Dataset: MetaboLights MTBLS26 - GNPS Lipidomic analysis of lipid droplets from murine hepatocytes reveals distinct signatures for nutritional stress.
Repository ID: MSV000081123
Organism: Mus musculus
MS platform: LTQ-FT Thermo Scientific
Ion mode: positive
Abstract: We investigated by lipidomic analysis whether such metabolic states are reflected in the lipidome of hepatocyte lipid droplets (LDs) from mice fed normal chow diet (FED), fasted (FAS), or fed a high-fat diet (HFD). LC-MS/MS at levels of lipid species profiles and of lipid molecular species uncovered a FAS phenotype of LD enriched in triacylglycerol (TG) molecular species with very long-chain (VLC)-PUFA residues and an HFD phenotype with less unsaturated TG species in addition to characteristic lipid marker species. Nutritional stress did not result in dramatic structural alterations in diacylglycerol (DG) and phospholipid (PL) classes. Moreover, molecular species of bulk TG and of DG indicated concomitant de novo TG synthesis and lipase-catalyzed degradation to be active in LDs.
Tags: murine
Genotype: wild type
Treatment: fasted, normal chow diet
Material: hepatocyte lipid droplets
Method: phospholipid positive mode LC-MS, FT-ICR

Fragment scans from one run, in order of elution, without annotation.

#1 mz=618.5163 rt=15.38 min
strong (>30%): 600.4698 599.4424
medium (5-30%): 526.4395 525.4416 544.4210 543.3892 520.3824 519.3892 505.3730 533.3770 506.3938 534.3615
weak (<5%): 508.4425 339.2496 562.4833 582.4404 491.3385 492.3705 561.4697 548.3841 507.3938 261.1552 373.3288 317.3135 345.2773 547.3873 337.1883 387.3171

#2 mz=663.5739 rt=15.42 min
strong (>30%): 607.2201 551.2311
medium (5-30%): 351.1799 407.2076
weak (<5%): 313.2841 606.5815 495.1378

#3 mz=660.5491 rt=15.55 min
strong (>30%): 643.4015 314.3084
medium (5-30%): 313.2063 625.5185 315.2297 311.2507 337.1362 312.3084
weak (<5%): 386.1871 339.2956 293.1322 363.1905 224.1917 642.4047 387.3639 295.2015 270.1830 213.1741 294.2258 238.1346 215.1670 361.3604 385.3223 477.3175 241.2580 271.1823 304.2754 202.0867

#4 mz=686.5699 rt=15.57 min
strong (>30%): 669.4315 341.0969 430.9977 340.2464 338.3509
medium (5-30%): 429.0468 641.8125 651.6887 313.2355 341.8950 339.0617 242.1069 468.2547 175.0991 337.2617 606.3438 505.5627 623.5493 314.2749 588.3574 447.1956 297.1341
weak (<5%): 479.4121 343.2315 462.0447 523.5030 187.1296 164.1425

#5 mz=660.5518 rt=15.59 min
strong (>30%): 643.3912
medium (5-30%): 313.2821 314.2263 625.4219 315.2079 312.2082
weak (<5%): 337.2237 294.3066 311.3253 363.1961 339.3107 386.2189 491.5193 642.2203 387.4508 294.9674 489.2370

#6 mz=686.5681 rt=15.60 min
strong (>30%): 669.4304 338.3212 651.6134 339.2444
medium (5-30%): 430.8706 341.2910 294.2603 411.4807 641.2390 429.8713 402.4442 313.3541 595.7264 431.4009 293.1113 311.3586 333.3701 268.2841 342.9052 577.9091 355.0648 224.0034
weak (<5%): 337.4130 403.2262 429.0475 356.0488 166.0479 415.2236

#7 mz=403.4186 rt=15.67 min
strong (>30%): 311.3014 385.2889
medium (5-30%): 329.2650 199.1636 251.2449 292.8202 319.2826 265.3121 263.1678 333.1861 294.9480 211.1381 185.0509
weak (<5%): 275.2347 291.1416 225.0499 235.2252 279.1818 205.1818 203.0909 159.0000 197.0909

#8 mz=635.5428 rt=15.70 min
strong (>30%): 618.4526 617.4929
medium (5-30%): 600.4070 337.2183 599.4694 338.2014 339.2355
weak (<5%): 340.2440 335.2066 336.2578 313.1956 261.1316 616.8489

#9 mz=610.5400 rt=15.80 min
strong (>30%): 355.0015 313.2355 575.4091 337.1433
medium (5-30%): 592.8176 593.4504 267.0388 281.1401 370.9721 311.1533
weak (<5%): 339.3961 263.1425 220.9903 576.7406 330.7325 488.8642 591.6511 315.3054 554.5582 498.2139

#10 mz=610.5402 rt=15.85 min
strong (>30%): 313.1902 575.4083 337.2020
medium (5-30%): 593.4495 592.9216 339.2178 311.2227 263.1115 354.9840
weak (<5%): 330.9947 245.1630 313.6919

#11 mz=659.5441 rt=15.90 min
strong (>30%): 313.2113 314.1635 642.4185
medium (5-30%): 312.1649 311.1593 294.1721 386.1985 293.2325 385.2160 624.5113
weak (<5%): 269.1786 227.2228 201.2483 228.2523 270.2514 283.0190 256.2199 532.5870 216.0971 275.3308 265.0028 171.2092 196.1663 238.2568 641.7314 258.3215 368.2669 367.2512

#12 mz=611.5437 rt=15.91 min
strong (>30%): 354.9907 355.9564 576.3975 313.3288 314.3264
medium (5-30%): 594.5557 338.2729 593.9055 268.0253 266.9813 337.3788 370.9686 340.3120
weak (<5%): 339.2925 237.1143 332.2293 281.0482 325.2537 532.4602 283.2924 501.5568 593.2731 414.8940 264.0432 327.2222 401.4087 221.2243 374.9405

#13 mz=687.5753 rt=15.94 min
strong (>30%): 670.5737
medium (5-30%): 340.3036 652.4022 337.3258 338.2943 578.6873 339.2515
weak (<5%): 388.4783 312.2598 389.2975 341.4232 387.0896 669.8823 586.3890 296.3643 390.2649 448.2787 474.1697 342.0867 669.2786 588.4102 291.0880 514.6278 627.1362 385.2319 203.9160 275.2755 432.3218

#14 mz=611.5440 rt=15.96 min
strong (>30%): 576.4365 356.0050 313.2070 314.3201 354.9992 338.1708 594.3173
medium (5-30%): 337.2426 281.0384 593.2506 267.1278 267.9545
weak (<5%): 370.8751 282.1122 284.8499 340.2151 332.0581 592.6122 312.2080 372.1355 594.9404 255.1151 401.3309 251.1223 379.1012 286.2267 213.1914 309.0930

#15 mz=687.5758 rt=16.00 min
strong (>30%): 670.4307
medium (5-30%): 652.4672 338.2828 340.3019 339.1797 341.2813 337.2780 390.4520
weak (<5%): 387.3875 514.4753 389.3405 432.1044 407.1386 313.2681 314.3655 624.5316 293.2718 283.3539 586.4934 518.3202 349.0877 391.0482 420.4610 669.5536 671.1118

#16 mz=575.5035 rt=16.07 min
strong (>30%): 319.2137 313.2299 263.1569 245.2190
medium (5-30%): 501.4057 163.1183 265.1698 238.9872 149.0938 161.1006 237.1000 301.2386 175.1474 135.1376 189.1427 147.1895 339.2950 335.2176 177.1525 173.1516 311.1765 483.4081 145.0963 133.1103 219.1626 191.0674 137.0939
weak (<5%): 213.1166

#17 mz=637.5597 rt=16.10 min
strong (>30%): 602.4751 620.3300
medium (5-30%): 340.3382 339.2427 338.2676 337.3345 620.8621
weak (<5%): 601.8265 357.2127 287.9496 342.2421 314.3577 324.9959 466.3340 406.2611 315.2182 312.3701

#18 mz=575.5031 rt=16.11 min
strong (>30%): 313.2156 319.1901 263.1953 245.1995
medium (5-30%): 501.4331 239.0404 265.2162 175.1480 163.1167 237.1875 149.0986 135.1468 161.0478 147.1044 189.0455 339.2406 311.1754 301.2110 137.1080 177.2253 483.4121 335.1471 221.0889 185.1675 151.1458 159.1112 247.1853 145.1150

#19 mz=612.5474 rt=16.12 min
strong (>30%): 577.4474 314.1931 595.2817 576.4771 313.2304
medium (5-30%): 338.1891 315.3051 339.2396 594.1835 337.1465 357.0008 451.4136 355.0627
weak (<5%): 264.1316 341.3268 263.2276 356.0699 312.2438 575.3046 340.2300 265.1722 327.2896 331.0030 578.7590 311.3071 246.2107 595.9324 593.0790

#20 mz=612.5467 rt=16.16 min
strong (>30%): 577.5139 314.2258 595.3958 313.2426
medium (5-30%): 338.2257 315.3268 339.1976 576.4725 594.5674 357.0430 337.2456 451.3457 356.0508 355.0453 264.2125
weak (<5%): 312.2520 575.7206 340.2990 575.2029 341.3235 263.1156 246.2968 578.9009 327.0603 311.3644 437.1493 222.2636 371.0344

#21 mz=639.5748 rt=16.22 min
strong (>30%): 383.1726 327.1137
medium (5-30%): 604.4202 313.2361 622.4379 341.3270
weak (<5%): 335.1462 478.3805 361.2053 477.3367 464.4329 357.0779 384.1756 501.1061 339.3569 359.2409 621.2249 301.2592 312.3484 621.7299 264.1517 287.1391

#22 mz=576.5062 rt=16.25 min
strong (>30%): 319.1967 263.1690 313.2244 320.1822 314.2543 245.1931
medium (5-30%): 264.1894 163.1396 502.4269 239.0918 149.1279 175.1471 501.3436 161.0976 135.1158 246.1836 237.1537 265.2159 177.1515 147.1243 189.1415 301.1676 151.1148 133.1197 221.1927 145.0883 339.1710 137.1442

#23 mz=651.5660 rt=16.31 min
strong (>30%): 313.1915 339.2899 577.4255 369.2287 337.2265 559.3747 595.5074 371.3282 295.2644 297.2142 315.2896 201.1138 185.1449 633.4662 171.1051 199.0925 265.2355 213.2541 634.4225 319.3516 173.1576
medium (5-30%): 263.2911 159.1617 227.1991 351.2974 215.2185 387.2276 311.2706

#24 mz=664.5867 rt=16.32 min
strong (>30%): 608.3223 552.3923
medium (5-30%): 607.4133 495.5603 647.8159 353.0222 409.3637 327.0982
weak (<5%): 551.3274 366.3231 617.7647 646.4546 619.3636 601.2728 339.0000

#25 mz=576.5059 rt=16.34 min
strong (>30%): 319.2101 263.2029 313.1974 320.2061 314.1962 245.1626 264.1525
medium (5-30%): 163.1436 239.1069 149.1051 502.4069 161.1138 175.1523 246.1880 135.1154 237.1992 501.4053 265.1902 189.1271 177.1511 147.0565 240.1187 249.1857 221.1181 301.1967 145.0838 137.1519 133.0859

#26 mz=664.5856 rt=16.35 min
strong (>30%): 608.3268 552.3397
medium (5-30%): 383.1494 327.1644 607.2515 350.2917
weak (<5%): 550.9578 601.7209 407.7639 401.6838 629.3636 313.3636

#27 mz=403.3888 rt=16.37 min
strong (>30%): 311.1288 277.3116 385.3594
medium (5-30%): 198.9085 213.1338 333.3192 329.1392 361.2727
weak (<5%): 184.9091 227.2727 307.2727 261.2727

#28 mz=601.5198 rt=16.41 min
strong (>30%): 319.2341 527.4573 265.1855 339.2195 545.4448 263.1538 245.2192 509.3796 337.2174
medium (5-30%): 175.1486 149.1340 247.1611 163.1026 321.3431 583.6297 177.2178 301.2492 161.1528 189.1095 335.3121 171.0535 159.0934 173.2003 235.1479 273.2537 249.2316 323.2035 419.2764

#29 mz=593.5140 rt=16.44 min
strong (>30%): 575.4081 313.1831 337.2155
medium (5-30%): 263.1881 245.1419 339.2468 501.4987 311.2181 257.2228 239.1283
weak (<5%): 353.1560 319.1813 163.1486 519.3269 165.0428 237.2217 283.2454 247.2451 483.5500 574.8495 265.1731 221.2475 181.1142 191.1040 218.8837 500.8801 179.1628

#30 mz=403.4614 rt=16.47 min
strong (>30%): 291.2021 311.1932 385.2884 305.1600 277.3109 319.3116 347.3539
medium (5-30%): 148.1387 260.9630 245.2676 193.0472 145.0902 265.2285 186.8637 175.0415 216.9587 249.1400 325.1375 203.0000 152.9091 135.9091 307.0000 225.1818
weak (<5%): 287.0909 201.1818 207.0909 147.0909
